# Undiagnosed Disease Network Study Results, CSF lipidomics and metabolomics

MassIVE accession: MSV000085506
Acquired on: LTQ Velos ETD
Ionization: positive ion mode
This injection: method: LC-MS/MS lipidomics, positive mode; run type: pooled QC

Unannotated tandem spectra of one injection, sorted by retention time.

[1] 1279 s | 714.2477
[207.0457,6]
[221.0991,1]
[223.1003,2]
[237.0510,100]
[311.0685,16]
[355.0397,7]
[371.0456,13]
[385.0976,7]
[429.0659,2]
[445.1660,7]
[459.1048,6]
[533.1556,3]
[607.1724,2]
[682.2999,1]

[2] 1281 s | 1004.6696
[219.1048,28]
[325.2197,7]
[365.1961,7]
[384.2075,19]
[421.2050,5]
[439.2885,7]
[466.2944,5]
[494.2127,12]
[550.2659,47]
[568.2973,19]
[590.3970,4]
[602.3882,10]
[640.3603,13]
[646.4473,4]
[674.3250,9]
[696.3685,8]
[730.4849,15]
[752.3741,11]
[767.8497,6]
[768.5430,9]
[780.4631,8]
[786.4974,48]
[808.4778,8]
[820.5981,13]
[834.5816,24]
[836.4908,16]
[864.4401,7]
[890.6163,4]
[892.6228,12]
[902.6287,6]
[919.5618,11]
[920.5830,6]
[946.5369,10]
[948.5590,100]
[986.0198,10]
[986.7184,22]

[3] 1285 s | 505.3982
[151.1930,8]
[207.0396,6]
[209.1952,8]
[253.0752,5]
[266.9818,14]
[301.1401,8]
[339.1463,6]
[357.7571,8]
[365.3790,16]
[371.1446,11]
[379.2739,7]
[384.8726,24]
[386.1482,15]
[387.2472,11]
[389.0208,10]
[403.4851,6]
[413.0712,9]
[421.0664,16]
[425.8336,7]
[439.2019,10]
[445.3620,23]
[447.2545,47]
[449.3634,14]
[455.1775,9]
[459.5521,13]
[460.2164,11]
[461.3111,18]
[466.6872,6]
[469.2581,26]
[473.5063,10]
[475.1228,9]
[477.4419,12]
[487.3757,100]
[488.2650,78]
[496.7814,66]
[497.4313,42]

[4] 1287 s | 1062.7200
[334.1686,11]
[481.5103,11]
[490.3279,10]
[558.6266,28]
[561.7109,9]
[576.3812,29]
[670.4557,11]
[683.3102,9]
[711.6953,12]
[721.4819,15]
[768.6577,27]
[776.6357,14]
[790.5055,11]
[816.7377,13]
[847.9338,9]
[850.8525,10]
[857.5925,16]
[860.7181,20]
[896.9316,10]
[900.6866,16]
[923.5140,16]
[943.4080,23]
[944.5618,19]
[946.4041,30]
[951.3936,14]
[977.5715,78]
[999.6015,20]
[1002.4996,24]
[1004.5784,100]
[1010.3927,18]
[1012.8782,10]
[1023.4565,15]
[1025.1240,10]
[1026.7975,57]
[1044.1609,21]
[1045.0632,20]

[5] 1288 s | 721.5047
[184.0435,100]
[185.0883,5]
[437.3577,1]
[574.6368,1]
[588.6273,1]
[636.4686,7]
[661.6566,5]
[662.7643,2]
[663.6016,2]
[685.4195,5]
[686.2834,1]
[702.2992,2]
[703.5899,4]
[705.0845,1]

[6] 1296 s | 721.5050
[92.0352,5]
[101.8836,5]
[153.8134,6]
[172.1117,5]
[184.0732,100]
[185.0765,15]
[196.0453,5]
[214.0484,5]
[365.1844,5]
[398.3591,5]
[495.7194,7]
[630.0610,7]
[663.5525,13]

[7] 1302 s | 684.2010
[147.0655,12]
[149.0447,19]
[167.0556,1]
[207.0321,12]
[209.0113,2]
[221.0841,41]
[223.0635,5]
[225.0428,18]
[239.0947,9]
[266.9987,11]
[281.0509,17]
[285.0093,12]
[295.1029,3]
[299.0616,8]
[324.9866,2]
[326.9636,1]
[341.0174,100]
[342.9957,1]
[355.0698,54]
[359.0282,45]
[400.9842,14]
[415.0366,3]
[418.9950,2]
[429.0880,34]
[475.0027,6]
[489.0541,3]

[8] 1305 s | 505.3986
[151.8348,4]
[164.9302,6]
[179.1423,10]
[214.0057,8]
[221.2176,10]
[298.0003,4]
[300.8716,4]
[310.2412,4]
[361.9341,4]
[375.0296,4]
[378.4295,5]
[385.2374,16]
[387.0172,5]
[389.1260,11]
[405.9892,6]
[420.3357,7]
[429.4518,5]
[436.1249,5]
[439.4956,7]
[445.2508,10]
[447.0920,33]
[448.9176,7]
[455.2589,4]
[461.2167,5]
[469.2376,11]
[473.3652,13]
[477.2628,10]
[484.2236,7]
[486.7979,12]
[487.5172,89]
[488.3923,47]
[489.0994,7]
[496.0030,16]
[497.0052,86]
[497.7002,7]
[505.3920,100]

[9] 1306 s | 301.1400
[171.0647,9]
[187.1372,5]
[189.0749,10]
[207.0516,5]
[209.2222,5]
[227.2261,5]
[240.2158,100]
[241.1194,14]
[245.0971,21]
[255.2489,14]
[259.7643,16]
[282.9779,40]
[284.2104,14]

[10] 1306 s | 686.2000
[147.0656,22]
[149.0446,34]
[207.0321,19]
[221.0841,66]
[222.0837,11]
[223.0796,17]
[225.0428,25]
[226.0434,6]
[227.0388,7]
[239.0945,9]
[266.9991,10]
[268.9965,8]
[281.0507,22]
[282.0521,7]
[283.0477,13]
[285.0098,16]
[287.0060,8]
[299.0604,8]
[301.0609,6]
[341.0172,93]
[342.0181,52]
[343.0150,100]
[355.0696,53]
[356.0693,33]
[357.0671,56]
[359.0282,42]
[360.0284,25]
[361.0259,43]
[400.9843,6]
[401.9859,9]
[402.9824,20]
[429.0888,18]
[430.0884,13]
[431.0861,47]
[477.0032,9]
[668.4359,12]

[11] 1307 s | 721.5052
[102.9124,12]
[104.9212,13]
[139.9134,11]
[154.9416,13]
[160.8871,15]
[168.2094,12]
[175.9133,11]
[184.0732,100]
[208.2548,12]
[227.1460,12]
[234.2955,11]
[238.7550,13]
[308.8410,13]
[333.2650,12]
[429.6586,12]
[448.9004,14]
[475.6700,13]
[551.7438,14]
[564.5613,13]
[713.2972,12]

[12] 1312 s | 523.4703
[111.1057,9]
[123.0848,27]
[125.1123,5]
[137.1153,24]
[151.1495,10]
[193.1503,9]
[211.1751,100]
[221.2128,11]
[239.1930,92]
[267.1991,2]
[295.3114,2]

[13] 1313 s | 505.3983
[134.9042,3]
[144.8990,4]
[161.1007,61]
[179.1116,50]
[194.0783,4]
[194.1537,3]
[211.9121,3]
[221.1219,71]
[222.1050,5]
[239.1326,100]
[300.2243,3]
[447.2823,10]
[487.3773,5]

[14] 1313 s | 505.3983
[161.0947,8]
[207.1838,2]
[220.2248,3]
[221.1237,100]
[222.0709,2]
[239.1271,26]
[253.0553,6]
[265.1639,2]
[267.2829,2]
[294.1407,2]
[295.2632,2]
[342.6840,2]
[369.1248,2]
[393.3311,2]
[430.9349,3]
[444.7036,2]
[445.4501,2]
[446.6502,4]
[447.2640,32]
[448.2189,1]
[449.3045,2]
[459.3572,2]
[461.3440,2]
[463.3416,3]
[467.5032,5]
[469.3224,4]
[473.2973,91]
[474.2641,4]
[478.3492,2]
[486.7081,3]
[487.3889,60]
[488.3230,17]
[490.2395,2]
[496.7932,21]
[497.5036,9]
[505.4050,39]

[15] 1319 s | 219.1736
[57.9984,4]
[105.1017,1]
[109.1477,2]
[158.0165,3]
[159.0777,18]
[159.9649,5]
[172.1030,5]
[177.1518,17]
[177.9832,4]
[201.1355,5]
[202.2027,8]
[203.1543,100]

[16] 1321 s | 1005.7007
[219.1670,14]
[255.1848,11]
[311.2776,19]
[367.1365,2]
[602.4213,1]
[614.3712,2]
[652.3397,2]
[703.8226,1]
[704.8664,1]
[707.7548,1]
[708.4969,2]
[714.4905,2]
[763.2529,2]
[764.3859,29]
[810.7215,5]
[811.6933,3]
[812.6084,2]
[818.6606,3]
[819.5961,10]
[820.4663,69]
[821.1176,1]
[873.9044,2]
[875.3118,12]
[876.4864,100]
[877.7189,1]
[920.6523,6]
[921.6340,2]
[930.0440,1]
[931.1702,7]
[932.4922,87]
[933.3458,2]
[946.8187,2]
[947.6645,5]
[948.5860,2]
[987.2280,3]
[988.7371,1]

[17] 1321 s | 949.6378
[146.9818,4]
[163.1099,4]
[193.0538,3]
[197.1463,2]
[203.1409,5]
[219.1740,100]
[223.8250,3]
[227.8633,2]
[257.0285,3]
[306.8877,3]
[338.6654,3]
[338.9901,3]
[367.2640,10]
[470.6744,3]
[496.3260,2]
[504.3474,10]
[505.3537,4]
[506.3560,6]
[571.6414,3]
[580.2678,8]
[605.2825,4]
[742.5385,3]
[797.4255,3]
[807.7549,3]
[864.5379,4]
[888.8668,2]

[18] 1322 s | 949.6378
[219.0724,23]
[255.1623,5]
[311.1615,5]
[367.1979,2]
[505.8914,2]
[558.1561,3]
[596.1919,4]
[614.3712,3]
[652.2014,14]
[708.2314,28]
[714.2505,2]
[762.9031,3]
[763.8239,14]
[764.4261,72]
[765.2065,2]
[810.7601,2]
[811.6073,5]
[818.4769,3]
[820.3092,94]
[821.4307,2]
[833.6024,3]
[863.6034,2]
[864.6600,6]
[865.5793,3]
[874.0733,2]
[874.9362,5]
[876.3945,100]
[889.7318,3]
[890.6514,4]
[891.6985,5]
[899.6741,2]
[930.5989,2]
[931.3065,3]
[931.9099,13]
[932.5475,41]
[949.6255,15]

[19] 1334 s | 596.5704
[94.0272,92]
[278.1501,94]
[396.3103,87]
[468.5642,100]

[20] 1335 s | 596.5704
[197.1594,8]
[288.1964,7]
[309.3822,11]
[310.7104,7]
[312.3428,14]
[322.2463,6]
[328.2258,8]
[355.1662,27]
[383.3542,40]
[384.3308,18]
[411.4381,8]
[439.0998,8]
[449.0697,11]
[460.7162,9]
[467.3409,50]
[494.2663,9]
[497.3614,7]
[507.8402,11]
[511.0540,12]
[511.8922,14]
[519.8205,9]
[522.7141,12]
[523.3450,39]
[524.3747,12]
[535.8414,10]
[536.5437,16]
[537.4520,18]
[538.5407,52]
[563.5463,9]
[566.4275,12]
[577.5444,17]
[578.7296,82]
[579.5040,100]
[584.6747,9]
[587.5818,7]
[588.3228,6]

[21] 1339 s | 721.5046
[98.9007,35]
[117.1099,44]
[129.1033,43]
[156.0495,38]
[169.2061,39]
[184.0732,100]
[232.2062,39]
[246.1367,38]
[443.0154,34]
[467.5605,38]
[667.4720,62]

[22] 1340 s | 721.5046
[184.1733,10]
[389.1813,11]
[465.2603,52]
[468.5585,15]
[469.3372,15]
[479.3835,10]
[483.3173,14]
[495.5496,10]
[503.2883,14]
[506.5073,11]
[531.3950,10]
[551.5768,15]
[553.7255,13]
[560.6544,24]
[574.6113,11]
[584.5705,21]
[588.6978,21]
[595.4771,12]
[603.1482,12]
[636.5151,95]
[641.8030,9]
[646.7710,10]
[658.5638,26]
[661.4219,99]
[662.9824,48]
[663.6349,74]
[665.4402,23]
[675.7086,14]
[677.3506,11]
[678.6445,21]
[683.5298,19]
[684.9795,13]
[685.7147,85]
[702.8518,33]
[703.6556,100]
[704.5559,66]

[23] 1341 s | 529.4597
[107.0315,3]
[111.0946,2]
[125.1180,2]
[139.0760,2]
[149.0500,9]
[153.1875,2]
[167.0534,9]
[179.1495,3]
[193.0468,1]
[203.2074,1]
[205.1168,3]
[207.0753,2]
[217.1176,2]
[219.1553,19]
[221.1190,1]
[231.0844,2]
[235.1415,1]
[245.1397,2]
[251.2558,3]
[259.1849,6]
[273.1524,3]
[287.2337,2]
[301.1848,3]
[315.1904,2]
[329.2791,1]
[357.3102,4]
[381.2784,2]
[399.2691,30]
[399.9637,1]
[417.2650,100]
[473.3275,4]
[487.4049,33]

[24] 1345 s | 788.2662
[124.9994,2]
[163.0599,1]
[184.0730,60]
[185.0768,1]
[207.0685,2]
[221.0844,2]
[223.0635,1]
[225.0428,1]
[237.0789,100]
[311.0976,5]

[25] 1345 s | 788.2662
[184.0322,26]
[207.0060,7]
[221.0628,1]
[223.0124,2]
[237.0826,100]
[267.0352,2]
[281.1356,2]
[295.1137,2]
[311.0709,15]
[341.0310,2]
[355.0122,9]
[371.0733,11]
[385.0728,6]
[429.0826,4]
[445.1722,7]
[459.0950,6]
[503.1467,1]
[519.0952,3]
[533.0573,4]
[607.1114,5]
[681.1374,2]
[728.5522,1]
[756.3387,2]
[769.7059,3]
[770.6362,1]

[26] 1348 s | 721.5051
[184.0728,75]
[281.2192,42]
[327.7756,37]
[416.3998,48]
[464.9751,46]
[609.3475,49]
[667.4832,100]

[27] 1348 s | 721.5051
[184.0932,10]
[227.2506,11]
[363.3809,13]
[391.2145,10]
[421.4869,15]
[437.3809,10]
[439.4028,11]
[464.4219,13]
[465.3042,43]
[470.2418,11]
[523.5068,13]
[545.3768,17]
[579.5777,15]
[603.4051,11]
[604.6896,12]
[623.5552,17]
[635.7601,22]
[636.6519,45]
[647.8053,11]
[658.5295,14]
[660.6107,19]
[661.5701,100]
[662.5983,14]
[663.6646,65]
[665.4349,40]
[675.6260,21]
[676.6984,33]
[683.4611,11]
[685.5405,89]
[686.5532,13]
[687.5766,10]
[694.6359,22]
[702.6196,36]
[703.6384,100]
[704.4673,66]
[705.0854,10]

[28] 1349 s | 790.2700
[184.0790,3]
[207.1470,1]
[237.0560,13]
[238.0798,5]
[239.0533,4]
[262.2704,43]
[311.1608,2]
[366.4457,1]
[371.1480,1]
[442.3535,1]
[598.6735,3]
[609.5636,2]
[610.6472,100]
[612.0142,1]
[612.6650,10]
[628.6535,42]
[771.8864,11]
[772.8375,1]

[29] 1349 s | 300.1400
[108.0626,21]
[113.1479,9]
[123.1639,7]
[141.1593,7]
[148.1819,6]
[171.0590,4]
[200.1415,5]
[228.2785,13]
[239.9937,20]
[241.0803,5]
[244.2895,15]
[259.9118,4]
[282.3222,100]
[283.3279,45]

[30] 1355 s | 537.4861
[123.1040,16]
[125.1626,5]
[137.0932,12]
[139.0983,3]
[151.1357,8]
[193.2131,2]
[197.1840,4]
[207.1905,5]
[211.2196,20]
[221.2394,5]
[225.2159,48]
[235.2198,3]
[239.2227,46]
[253.2060,19]
[281.3027,100]
[282.2723,17]
[299.2966,33]
[477.2718,3]
[519.5281,14]
[520.2647,6]

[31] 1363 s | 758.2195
[147.0654,25]
[149.0446,42]
[167.0555,3]
[207.0321,13]
[209.0113,2]
[221.0840,45]
[223.0633,3]
[225.0426,18]
[239.0947,8]
[266.9986,9]
[281.0508,100]
[285.0093,8]
[295.1023,3]
[299.0614,42]
[324.9868,2]
[326.9654,11]
[341.0172,73]
[344.9763,10]
[355.0696,41]
[359.0280,33]
[400.9843,5]
[415.0363,50]
[429.0879,15]
[460.9512,3]
[475.0029,6]
[503.1060,4]

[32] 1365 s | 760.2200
[147.0654,31]
[149.0446,56]
[150.0435,6]
[151.0413,6]
[184.0731,43]
[207.0320,14]
[221.0840,50]
[222.0840,13]
[223.0792,10]
[225.0428,23]
[239.0947,11]
[266.9990,8]
[281.0508,100]
[282.0511,39]
[283.0481,34]
[285.0090,8]
[299.0613,43]
[300.0622,18]
[301.0584,16]
[326.9641,9]
[341.0172,54]
[342.0177,33]
[343.0152,34]
[344.9753,7]
[355.0695,30]
[356.0692,15]
[357.0671,21]
[359.0282,22]
[360.0287,15]
[361.0260,14]
[415.0361,27]
[416.0365,22]
[417.0344,31]
[429.0872,9]
[430.0863,6]
[431.0851,9]

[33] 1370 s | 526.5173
[255.2554,6]
[270.2846,18]
[283.2632,15]
[283.9360,1]
[298.3245,8]
[526.5122,100]

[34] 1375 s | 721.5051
[254.2143,2]
[465.3972,2]
[469.3148,2]
[493.3784,1]
[551.1492,1]
[563.5449,1]
[574.6061,2]
[575.5945,2]
[580.6978,1]
[593.9515,1]
[597.1439,1]
[602.9201,3]
[605.5783,2]
[622.4051,2]
[623.5611,2]
[636.3515,5]
[637.0749,2]
[642.9932,1]
[644.9805,1]
[645.7560,1]
[661.4796,9]
[662.4772,1]
[663.4567,8]
[665.4188,1]
[676.5480,2]
[678.3250,1]
[679.4269,2]
[685.5444,8]
[686.3131,1]
[687.0947,1]
[694.7744,1]
[703.1087,8]
[703.7090,12]
[704.6122,7]
[709.5111,1]
[721.4991,100]

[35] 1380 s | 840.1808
[146.9817,26]
[147.9850,1]
[162.1428,11]
[163.1486,2]
[184.0732,16]
[227.2003,2]
[340.6761,1]
[481.6552,100]
[482.6605,8]
[522.2507,1]
[523.2636,3]
[634.5867,8]
[635.5838,4]
[656.5640,10]
[657.5688,6]
[736.0875,14]
[762.5142,1]
[763.5064,7]
[764.1187,5]
[775.5422,16]
[780.5514,3]
[782.1283,39]
[797.5834,3]

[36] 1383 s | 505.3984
[161.1097,8]
[221.1534,100]
[222.1326,8]
[228.1188,4]
[237.2407,5]
[239.1017,19]
[253.0447,20]
[281.2916,5]
[294.2054,4]
[303.2732,7]
[330.3607,6]
[331.3312,4]
[371.1823,6]
[379.3412,4]
[385.2887,4]
[387.1750,5]
[407.2750,54]
[408.2872,16]
[423.4183,6]
[426.2094,11]
[444.2805,5]
[445.4849,6]
[447.2261,11]
[449.1805,6]
[459.5226,4]
[463.4893,4]
[464.3194,6]
[469.3784,8]
[472.1697,5]
[473.4453,85]
[478.0611,6]
[487.3758,90]
[488.2436,47]
[496.3064,22]
[497.0446,45]
[498.5068,4]

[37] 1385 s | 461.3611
[85.1195,38]
[97.0814,2]
[99.1178,46]
[141.0959,86]
[149.0952,13]
[155.1070,66]
[167.0620,3]
[287.0521,1]
[289.0880,100]
[301.2145,1]
[303.1947,73]
[307.1682,37]
[321.2147,35]
[401.2901,1]
[403.2298,2]
[405.0140,1]
[417.4658,2]
[425.3524,1]
[442.5414,1]
[443.4705,7]
[444.3406,2]
[452.2654,2]

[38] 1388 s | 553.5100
[124.1663,7]
[137.1757,15]
[138.1717,6]
[211.2466,18]
[212.2498,12]
[221.2712,11]
[222.2692,9]
[239.3017,100]
[240.2745,88]
[241.2648,4]
[267.3005,11]
[268.3145,11]

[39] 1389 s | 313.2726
[57.0412,2]
[67.0934,5]
[69.0635,6]
[71.0535,12]
[79.0561,1]
[81.0559,27]
[83.0805,25]
[93.1163,1]
[95.1151,37]
[97.1266,18]
[103.1400,3]
[109.1120,28]
[117.0652,1]
[121.0999,1]
[123.0901,26]
[125.0978,8]
[137.1158,19]
[139.1676,4]
[151.0739,7]
[159.2082,1]
[165.1945,7]
[201.2011,1]
[219.2215,2]
[221.2453,10]
[238.0360,1]
[239.2397,67]
[240.0616,2]
[257.2482,100]
[257.9700,2]

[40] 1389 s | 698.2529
[147.0655,21]
[149.0447,35]
[167.0555,2]
[207.0322,29]
[209.0115,4]
[221.0841,100]
[225.0428,42]
[239.0948,20]
[281.0509,43]
[295.1028,31]
[299.0614,19]
[313.1135,2]
[341.0180,2]
[355.0697,8]
[359.0285,1]
[369.1217,12]
[404.3047,1]
[413.3115,3]
[413.8129,1]
[415.0367,1]
